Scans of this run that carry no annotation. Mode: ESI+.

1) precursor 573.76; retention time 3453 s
	[123.1171,0.144]
	[125.1326,0.047]
	[137.1324,0.102]
	[151.1479,0.065]
	[157.1225,0.054]
	[175.1329,0.100]
	[243.2317,0.048]
	[257.2471,0.044]
	[299.2578,1.000]
	[300.2613,0.238]
	[313.2733,0.990]
	[314.2766,0.276]
	[315.2805,0.060]
	[537.4877,0.785]
	[538.4913,0.348]
	[539.4956,0.086]

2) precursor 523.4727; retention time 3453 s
	[55.0551,0.140]
	[57.0344,0.084]
	[57.0707,0.839]
	[58.0740,0.041]
	[59.0500,0.504]
	[67.0551,0.302]
	[69.0706,0.647]
	[71.0863,0.855]
	[81.0705,0.793]
	[83.0862,0.386]
	[85.1018,0.447]
	[87.0447,0.089]
	[95.0861,1.000]
	[96.0897,0.048]
	[97.1017,0.325]
	[109.1016,0.480]
	[111.1171,0.162]
	[117.0912,0.041]
	[123.1170,0.259]
	[137.1326,0.126]
	[225.0412,0.141]
	[299.0608,0.080]

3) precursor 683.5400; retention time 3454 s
	[177.1637,0.237]
	[189.1637,0.092]
	[259.2419,0.253]
	[260.2453,0.063]
	[361.2734,0.201]
	[362.2773,0.060]
	[363.2882,0.075]
	[460.3993,1.000]
	[461.4026,0.229]

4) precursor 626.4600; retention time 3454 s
	[149.0235,0.715]
	[149.0449,0.085]
	[150.0270,0.043]
	[157.1223,0.381]
	[159.1382,0.048]
	[167.0342,0.137]
	[167.0554,0.077]
	[175.1330,0.802]
	[221.0839,0.047]
	[225.0427,0.274]
	[226.0436,0.078]
	[227.2005,1.000]
	[233.1746,0.312]
	[239.0944,0.343]
	[240.0959,0.099]
	[266.2473,0.102]
	[280.2633,0.410]
	[281.2667,0.044]
	[285.0084,0.040]
	[291.2168,0.075]
	[294.2788,0.213]
	[299.0610,0.197]
	[299.2570,0.070]
	[313.2741,0.080]
	[327.2883,0.043]
	[447.2903,0.100]
	[515.3633,0.107]
	[621.4157,0.075]

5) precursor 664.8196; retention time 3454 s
	[149.1324,0.063]
	[163.1483,0.045]
	[175.1333,0.086]
	[177.1638,0.290]
	[189.1638,0.141]
	[259.2418,0.769]
	[260.2451,0.134]
	[269.2260,0.086]
	[361.2733,1.000]
	[362.2767,0.219]
	[363.2889,0.061]
	[389.2689,0.042]
	[439.2026,0.124]
	[440.2057,0.046]
	[495.2656,0.344]
	[496.2694,0.143]
	[551.3298,0.076]
	[552.3288,0.042]
	[647.5028,0.094]
	[648.5043,0.045]

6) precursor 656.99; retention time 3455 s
	[149.0235,0.085]
	[149.1327,0.040]
	[157.1223,0.422]
	[158.1259,0.047]
	[159.1380,0.092]
	[173.1174,0.054]
	[173.1328,0.050]
	[175.1330,1.000]
	[176.1363,0.094]
	[177.1638,0.041]
	[227.2004,0.504]
	[228.2042,0.079]
	[233.1747,0.427]
	[234.1780,0.059]
	[251.1845,0.061]
	[291.2161,0.086]
	[299.2580,0.092]
	[309.2269,0.062]
	[313.2729,0.095]
	[314.1644,0.049]
	[315.1627,0.061]
	[333.1725,0.046]
	[341.3039,0.121]
	[367.2688,0.073]
	[389.2495,0.085]
	[413.2651,0.072]
	[425.3105,0.051]
	[447.2923,0.119]
	[505.3344,0.121]
	[563.3777,0.127]
	[581.2389,0.062]
	[582.2430,0.048]
	[621.4182,0.117]

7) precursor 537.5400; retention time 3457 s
	[123.1172,0.065]
	[137.1327,0.040]
	[281.2952,0.215]
	[282.2786,1.000]
	[283.2823,0.232]
	[299.3056,0.121]

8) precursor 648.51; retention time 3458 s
	[135.1169,0.528]
	[136.1205,0.050]
	[149.0235,0.062]
	[149.1324,0.110]
	[157.1222,0.083]
	[163.1481,0.090]
	[175.1331,0.151]
	[177.1638,0.328]
	[178.1677,0.072]
	[189.1635,0.130]
	[259.2419,1.000]
	[260.2454,0.236]
	[261.2545,0.059]
	[269.2266,0.197]
	[270.2296,0.042]
	[287.2368,0.051]
	[361.2732,0.446]
	[362.2775,0.121]
	[363.2881,0.192]
	[389.2686,0.482]
	[390.2721,0.174]
	[391.2839,0.232]
	[392.2883,0.048]
	[403.2853,0.057]
	[479.1799,0.056]
	[535.2411,0.086]
	[536.2487,0.043]
	[648.5071,0.404]

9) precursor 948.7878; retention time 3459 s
	[71.0863,0.140]
	[149.0235,1.000]
	[150.0268,0.085]
	[167.0340,0.129]
	[299.2579,0.046]

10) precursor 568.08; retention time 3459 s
	[123.1171,0.047]
	[175.1329,0.043]
	[227.2008,0.058]
	[266.2840,0.112]
	[278.2841,1.000]
	[279.2875,0.268]
	[296.2946,0.131]
	[299.2579,0.120]
	[313.2735,0.335]
	[314.2764,0.047]
	[325.2738,0.050]

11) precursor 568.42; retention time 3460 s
	[123.1172,0.046]
	[227.2005,0.058]
	[266.2841,0.118]
	[278.2840,1.000]
	[279.2874,0.273]
	[296.2947,0.126]
	[299.2579,0.117]
	[313.2736,0.316]
	[314.2764,0.058]
	[325.2735,0.058]
	[535.4720,0.052]
	[551.5012,0.046]

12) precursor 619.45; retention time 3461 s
	[175.1330,1.000]
	[176.1365,0.098]
	[215.1641,0.042]
	[228.2316,0.046]
	[233.1745,0.490]
	[234.1781,0.085]
	[239.1063,0.270]
	[251.1853,0.093]
	[283.2622,0.084]
	[291.2158,0.101]
	[367.2690,0.074]
	[389.2505,0.104]
	[447.2925,0.130]
	[505.3363,0.146]
	[554.5297,0.040]
	[563.3774,0.150]
	[572.5389,0.147]

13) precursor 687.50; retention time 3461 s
	[149.0233,0.183]
	[157.1219,0.046]
	[175.1331,0.115]
	[177.1638,0.134]
	[178.1675,0.056]
	[189.1641,0.061]
	[227.2008,0.039]
	[233.1740,0.038]
	[259.2422,0.089]
	[260.2451,0.083]
	[261.2557,0.044]
	[361.2727,0.085]
	[362.2769,0.041]
	[363.2884,0.134]
	[364.2928,0.104]
	[460.3994,0.641]
	[461.4028,0.870]
	[462.4063,0.175]
	[650.5229,0.038]
	[684.6151,0.093]
	[685.4449,0.048]
	[685.6163,0.546]
	[687.4965,1.000]

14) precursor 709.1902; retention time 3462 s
	[157.1196,0.079]
	[175.1302,0.186]
	[184.0733,0.062]
	[233.1746,0.085]
	[299.2578,0.047]
	[458.3838,0.156]
	[460.4000,0.201]
	[472.3996,1.000]
	[473.4029,0.223]
	[523.4711,0.053]

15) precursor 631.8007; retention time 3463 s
	[149.0233,0.134]
	[157.1224,0.161]
	[175.1330,0.420]
	[177.1638,0.058]
	[227.1431,0.040]
	[233.1745,0.175]
	[279.1013,1.000]
	[280.1049,0.199]
	[283.2053,0.049]
	[335.1638,0.371]
	[336.1677,0.114]
	[391.2282,0.043]
	[413.2661,0.049]

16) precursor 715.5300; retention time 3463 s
	[149.0233,1.000]
	[150.0268,0.091]
	[157.1223,0.392]
	[159.1382,0.089]
	[167.0340,0.111]
	[175.1330,0.956]
	[176.1364,0.095]
	[177.0549,0.097]
	[177.1641,0.063]
	[191.1431,0.363]
	[227.2004,0.644]
	[228.2046,0.097]
	[233.1746,0.412]
	[234.1785,0.076]
	[257.2263,0.071]
	[291.2160,0.099]
	[309.2276,0.069]
	[313.2745,0.057]
	[367.2695,0.062]
	[383.0860,0.093]
	[389.2492,0.086]
	[447.2927,0.135]
	[460.3997,0.647]
	[461.4029,0.684]
	[462.4052,0.151]
	[474.4171,0.228]
	[475.4208,0.300]
	[476.4208,0.073]
	[505.3354,0.132]
	[509.2291,0.095]
	[563.3771,0.138]
	[563.4658,0.141]
	[621.4222,0.147]
	[679.4595,0.116]
	[712.6440,0.177]
	[713.6478,0.904]

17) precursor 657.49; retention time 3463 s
	[149.0234,0.100]
	[157.1223,0.433]
	[158.1258,0.056]
	[159.1381,0.090]
	[173.1173,0.057]
	[173.1327,0.077]
	[175.1329,1.000]
	[176.1364,0.098]
	[177.1638,0.047]
	[215.1637,0.046]
	[227.2004,0.427]
	[228.2043,0.070]
	[233.1746,0.411]
	[234.1778,0.055]
	[251.1842,0.054]
	[291.2151,0.091]
	[299.2574,0.064]
	[309.2272,0.054]
	[313.2731,0.091]
	[341.3055,0.073]
	[357.2430,0.076]
	[367.2672,0.067]
	[389.2478,0.096]
	[447.2931,0.120]
	[505.3341,0.113]
	[506.3381,0.052]
	[523.4699,0.052]
	[563.3777,0.136]
	[621.4188,0.122]

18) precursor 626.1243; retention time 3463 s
	[133.0861,0.081]
	[135.1169,0.044]
	[149.0232,0.545]
	[157.1222,0.446]
	[159.1380,0.046]
	[167.0340,0.111]
	[175.1329,1.000]
	[176.1360,0.097]
	[225.0427,0.075]
	[227.2003,0.839]
	[233.1745,0.371]
	[239.0944,0.106]
	[251.1847,0.048]
	[280.2632,0.711]
	[281.2675,0.144]
	[285.0100,0.040]
	[294.2792,0.370]
	[295.2827,0.043]
	[299.2580,0.079]
	[309.2272,0.076]
	[327.2897,0.081]
	[515.3617,0.186]
	[563.3765,0.075]
	[569.4103,0.042]

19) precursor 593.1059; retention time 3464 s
	[123.1171,0.047]
	[135.1168,0.062]
	[149.0234,0.066]
	[157.1223,0.099]
	[175.1330,0.213]
	[225.0428,0.055]
	[233.1742,0.097]
	[239.0934,0.044]
	[266.2840,0.250]
	[278.2839,1.000]
	[279.2873,0.159]
	[280.2634,0.154]
	[285.0094,0.166]
	[286.0097,0.042]
	[290.2838,0.697]
	[291.2873,0.107]
	[294.2789,0.316]
	[295.2827,0.055]
	[296.2948,0.079]
	[299.0611,0.209]
	[308.2945,0.088]
	[310.3095,0.051]
	[311.2581,0.074]
	[325.2733,0.131]
	[355.0700,0.116]
	[591.4995,0.045]

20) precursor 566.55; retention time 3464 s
	[266.2838,0.106]
	[278.2839,1.000]
	[279.2874,0.217]
	[296.2944,0.133]
	[297.2975,0.042]
	[299.2578,0.085]

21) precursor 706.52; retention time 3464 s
	[149.0234,0.148]
	[157.1225,0.199]
	[168.0785,0.074]
	[175.1330,0.468]
	[176.1363,0.063]
	[184.0733,1.000]
	[227.2009,0.096]
	[233.1746,0.139]
	[297.2570,0.166]
	[299.2585,0.096]
	[357.2632,0.100]
	[363.2885,0.072]
	[523.4722,0.115]
	[565.5209,0.193]
	[566.5207,0.065]

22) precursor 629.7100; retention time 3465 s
	[133.0860,0.046]
	[149.0234,0.444]
	[150.0267,0.045]
	[157.1224,0.342]
	[175.1329,0.725]
	[176.1367,0.083]
	[177.1636,0.115]
	[189.1640,0.040]
	[227.2004,1.000]
	[228.2040,0.222]
	[233.1747,0.276]
	[281.2656,0.078]
	[291.2158,0.050]
	[299.2589,0.073]
	[313.2728,0.047]
	[327.2885,0.132]
	[413.2678,0.114]
	[447.2920,0.040]
	[515.3655,0.086]

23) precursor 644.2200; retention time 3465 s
	[133.0860,0.042]
	[137.1325,0.046]
	[149.0233,0.272]
	[157.1223,0.451]
	[159.1374,0.061]
	[173.1327,0.042]
	[175.1329,1.000]
	[176.1362,0.080]
	[177.1638,0.065]
	[189.1635,0.041]
	[233.1741,0.347]
	[239.1062,0.072]
	[253.1402,0.058]
	[259.2410,0.058]
	[291.2151,0.069]
	[295.2818,0.041]
	[299.2573,0.148]
	[313.2739,0.045]
	[413.2638,0.049]
	[505.3326,0.052]
	[515.3636,0.071]
	[563.3740,0.082]
	[569.4150,0.042]
	[622.4210,0.054]

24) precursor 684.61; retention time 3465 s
	[163.1481,0.041]
	[175.1332,0.055]
	[177.1638,0.477]
	[178.1674,0.080]
	[189.1638,0.208]
	[259.2419,0.561]
	[260.2455,0.147]
	[261.2575,0.058]
	[361.2737,0.366]
	[362.2775,0.108]
	[363.2887,0.183]
	[446.3828,0.049]
	[460.3997,1.000]
	[461.4026,0.292]
	[462.4068,0.045]
	[684.6133,0.430]

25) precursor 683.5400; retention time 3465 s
	[175.1330,0.043]
	[177.1637,0.494]
	[178.1671,0.076]
	[189.1636,0.188]
	[259.2418,0.563]
	[260.2452,0.129]
	[261.2571,0.061]
	[361.2733,0.411]
	[362.2762,0.122]
	[363.2881,0.165]
	[446.3840,0.050]
	[460.3993,1.000]
	[461.4026,0.215]
	[647.5012,0.058]
	[649.5159,0.041]

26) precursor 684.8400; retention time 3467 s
	[149.0232,0.042]
	[149.1327,0.040]
	[175.1328,0.062]
	[177.1638,0.450]
	[178.1673,0.083]
	[189.1637,0.190]
	[259.2419,0.536]
	[260.2453,0.157]
	[261.2577,0.074]
	[361.2735,0.340]
	[362.2768,0.130]
	[363.2886,0.199]
	[364.2926,0.055]
	[446.3831,0.056]
	[460.3993,1.000]
	[461.4031,0.324]
	[462.4053,0.046]
	[647.5040,0.040]

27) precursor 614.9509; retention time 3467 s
	[175.1330,0.398]
	[176.1365,0.041]
	[177.1639,0.046]
	[227.2003,0.210]
	[228.2043,0.043]
	[233.1746,0.195]
	[279.1013,1.000]
	[280.1047,0.216]
	[299.2575,0.133]
	[313.2735,0.206]
	[314.2776,0.054]
	[335.1639,0.180]
	[336.1677,0.048]
	[413.2661,0.090]
	[447.2920,0.049]
	[505.3326,0.041]
	[523.4712,0.045]
	[537.4869,0.187]
	[538.4917,0.070]

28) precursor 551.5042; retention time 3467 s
	[55.0551,0.079]
	[57.0344,0.149]
	[57.0708,0.349]
	[59.0500,1.000]
	[67.0550,0.176]
	[69.0706,0.237]
	[71.0863,0.309]
	[81.0705,0.353]
	[83.0861,0.289]
	[85.1018,0.192]
	[87.0447,0.149]
	[95.0861,0.515]
	[97.1017,0.150]
	[99.0808,0.064]
	[109.1016,0.330]
	[111.1170,0.058]
	[115.0760,0.067]
	[117.0913,0.131]
	[123.1171,0.130]
	[137.1324,0.048]

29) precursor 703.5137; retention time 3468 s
	[149.0234,0.266]
	[149.1327,0.045]
	[151.1481,0.047]
	[157.1223,0.206]
	[159.1376,0.046]
	[168.0785,0.155]
	[175.1330,0.550]
	[176.1364,0.055]
	[177.1640,0.092]
	[184.0737,0.059]
	[189.1638,0.050]
	[227.2004,0.155]
	[233.1745,0.202]
	[259.2415,0.051]
	[291.2144,0.046]
	[297.2576,0.299]
	[311.2946,0.096]
	[312.3267,0.119]
	[357.2636,0.140]
	[361.2729,0.083]
	[363.2893,0.114]
	[447.2939,0.052]
	[460.3990,0.199]
	[461.4029,0.665]
	[462.4057,1.000]
	[463.4085,0.544]
	[464.4109,0.067]
	[505.3335,0.065]
	[519.3765,0.050]
	[537.5334,0.056]
	[563.3785,0.054]
	[563.5012,0.072]
	[621.4157,0.067]
	[679.4604,0.075]
	[700.6360,0.306]
	[701.6389,0.725]

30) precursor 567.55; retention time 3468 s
	[123.1171,0.048]
	[266.2839,0.112]
	[278.2840,1.000]
	[279.2873,0.246]
	[296.2944,0.126]
	[299.2578,0.083]
	[313.2733,0.250]
	[551.5029,0.132]

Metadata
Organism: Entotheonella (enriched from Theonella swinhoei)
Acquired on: Q Exactive
Title: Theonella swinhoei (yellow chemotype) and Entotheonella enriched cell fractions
